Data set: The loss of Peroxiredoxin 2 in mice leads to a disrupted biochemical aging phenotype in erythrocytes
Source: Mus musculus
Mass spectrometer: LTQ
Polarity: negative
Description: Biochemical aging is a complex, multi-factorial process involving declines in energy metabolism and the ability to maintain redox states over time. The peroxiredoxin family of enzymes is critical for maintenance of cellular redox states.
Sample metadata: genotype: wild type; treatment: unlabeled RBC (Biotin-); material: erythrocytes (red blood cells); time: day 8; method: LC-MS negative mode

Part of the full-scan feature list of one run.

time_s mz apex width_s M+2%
339 479.3 1.8e4 3 -
339 762.6 1.8e4 1 -
339 353.4 1.7e4 2 -
339 283.3 6.4e6 2 2
339 566.9 2.6e5 1 7
339 566.3 1.2e5 2 -
339 329.0 1.0e5 2 -
339 831.1 4.3e4 1 -
339 222.2 1.9e4 5 -
339 344.3 1.7e4 3 -
340 417.4 1.6e4 15 -
340 555.5 1.6e4 8 -
341 526.3 2.9e4 2 -
341 349.4 1.6e4 2 -
341 309.4 1.2e5 2 21
341 429.4 5.8e4 6 -
341 359.4 2.8e4 2 -
341 452.4 2.6e4 2 -
341 367.4 2.1e4 4 -
342 496.7 1.0e5 2 5
342 528.5 4.7e4 2 12
342 453.3 4.2e4 2 14
342 469.1 3.4e4 3 -
342 514.6 2.3e4 2 -
342 495.8 1.7e4 3 -
342 513.8 1.7e4 2 -
342 759.5 6.0e4 16 -
342 559.5 4.2e4 36 -
342 527.9 2.9e4 2 -
342 172.4 2.4e4 34 -
342 791.6 1.8e4 9 -
343 346.4 1.0e5 35 -
343 229.1 1.7e4 8 -
343 666.7 1.6e4 2 -
343 219.3 2.3e5 3 3
343 406.5 2.4e4 38 -
343 560.6 2.2e4 14 -
344 355.2 3.6e4 2 -
344 448.5 2.0e4 21 -
344 420.5 1.7e4 12 -
344 478.4 2.8e4 2 -
344 718.6 2.2e4 15 -
344 761.6 2.2e4 15 -
345 445.4 4.6e5 36 -
345 604.0 4.9e4 2 14
345 334.6 4.2e4 2 -
345 333.4 2.5e4 12 -
345 519.5 2.1e4 8 -
345 528.2 7.0e4 2 11
345 617.9 5.1e4 2 -
345 339.4 4.0e4 3 -
345 405.4 2.0e4 29 -
345 528.4 7.9e4 3 9
345 517.5 3.8e4 34 -
345 293.3 3.0e4 2 -
345 554.5 1.9e4 10 -
346 331.3 1.3e5 34 -
346 593.9 9.6e4 2 -
346 580.0 6.1e4 2 12
346 717.5 3.7e4 17 -
346 347.4 3.3e4 35 -
346 335.4 2.6e4 2 -
346 423.4 1.6e4 10 -
346 345.4 3.5e5 36 -
346 507.6 1.6e4 2 -
347 446.4 1.8e5 35 -
347 245.3 6.5e4 2 -
347 297.4 2.9e4 2 -
347 443.2 2.4e4 5 -
347 329.3 2.5e4 2 -
347 444.4 2.4e4 3 -
347 236.3 1.9e4 5 -
348 403.4 8.3e4 37 -
348 834.5 3.1e4 7 -
348 627.3 1.6e4 9 -
348 620.6 2.9e4 10 -
349 478.3 8.6e4 2 -
349 617.9 4.2e4 2 -
349 506.5 3.9e4 7 -
349 710.9 3.8e4 2 -
349 604.0 2.5e4 3 -
349 648.6 3.9e4 11 -
349 520.5 1.6e4 26 -
349 106.3 4.7e4 5 -
349 332.4 3.6e4 31 -
349 233.2 1.6e4 4 -
350 874.6 4.9e4 39 -
350 594.0 7.1e4 2 -
351 580.1 3.2e4 2 -
352 459.4 2.0e4 3 -
352 350.6 9.2e4 2 -
352 436.3 2.5e4 2 -
352 349.7 2.1e4 3 -
352 792.5 1.9e4 14 -
353 393.4 2.0e4 7 -
354 882.1 1.8e4 8 -
354 884.0 2.5e4 13 -
354 175.1 2.1e4 31 -
354 555.8 1.8e4 2 -
354 833.6 9.5e4 11 -
354 794.2 6.2e4 16 -
354 570.0 4.8e4 3 -
354 881.9 1.8e4 13 -
355 556.1 2.4e4 2 -
355 106.1 2.2e4 5 -
355 740.5 2.0e4 6 -
355 808.1 1.4e5 13 16
355 311.4 1.0e5 2 -
355 835.1 4.2e4 16 -
355 793.5 2.2e4 8 -
356 475.3 3.0e4 4 -
356 584.0 2.8e4 3 -
356 462.3 2.3e4 2 -
356 473.9 7.2e4 1 -
356 185.2 5.9e4 48 -
356 819.6 1.7e4 4 -
357 875.6 2.9e4 34 -
357 807.5 3.8e4 3 -
358 833.8 1.0e5 16 -
359 596.0 4.5e4 3 -
359 582.0 2.5e4 3 -
359 179.1 3.3e4 54 -
359 858.1 2.6e4 25 -
359 367.4 7.5e4 4 11
360 400.8 1.1e5 4 -
360 106.4 6.1e4 3 -
360 356.9 4.9e4 3 -
360 339.3 4.0e4 2 -
360 400.2 3.9e4 3 -
360 570.0 1.1e5 2 8
360 556.0 9.6e4 2 7
360 480.3 8.8e4 2 9
360 541.7 2.9e4 3 -
360 569.4 2.8e4 2 -
360 485.9 1.9e4 2 -
361 834.5 5.6e4 2 -
361 500.0 3.9e4 2 -
362 506.5 3.1e4 7 -
362 381.4 5.5e4 3 12
362 842.1 3.5e4 11 -
362 507.2 1.9e4 1 -
362 173.0 7.3e4 27 -
362 820.2 3.3e4 22 -
363 186.1 1.2e5 49 -
363 857.0 3.5e4 13 -
364 106.8 9.4e4 39 -
364 763.1 4.6e4 11 -
364 834.7 5.6e4 3 -
364 778.1 3.0e4 12 -
364 846.3 1.8e4 5 -
365 596.1 3.1e4 4 22
365 843.2 1.9e4 14 -
365 856.0 6.3e4 13 -
365 834.2 5.7e4 6 -
365 648.6 3.8e4 17 -
365 582.1 2.1e4 3 -
365 595.4 1.8e4 4 -
365 777.0 5.8e4 11 -
365 859.2 1.8e4 2 -
366 396.7 2.1e4 4 -
366 807.2 1.8e4 4 -
366 649.6 1.8e4 19 -
367 859.9 4.0e4 6 -
367 774.8 2.9e4 9 -
367 536.5 2.4e4 10 -
367 776.1 1.7e4 7 -
367 760.6 3.0e4 11 -
368 764.2 2.1e4 12 -
368 652.6 1.7e4 6 -
368 766.4 3.1e4 14 -
369 124.1 3.9e4 36 -
369 505.7 2.0e4 10 -
369 789.5 2.8e4 15 -
369 166.1 2.2e4 46 -
370 183.2 2.1e4 53 -
370 762.6 2.3e4 7 -
370 506.5 3.5e4 11 -
370 861.1 3.4e4 12 -
370 161.1 2.5e4 48 -
370 564.5 2.1e4 12 -
371 165.1 3.4e4 53 -
372 465.4 9.4e4 3 12
372 873.5 6.5e4 39 -
373 835.6 1.9e4 5 -
374 846.2 5.6e4 9 -
374 184.1 3.8e4 49 -
374 860.1 5.9e4 9 -
375 409.4 1.2e5 3 8
375 845.4 2.3e4 7 -
375 464.4 1.9e4 2 -
377 844.2 2.5e4 6 -
378 159.1 3.7e4 30 -
378 145.0 1.5e5 8 -
378 228.8 3.1e4 6 -
383 190.3 9.3e4 6 -
383 158.3 5.4e4 2 -
383 189.3 2.1e4 6 -
385 213.2 7.4e5 10 2
385 254.4 2.3e5 12 -
385 253.4 7.7e4 12 -
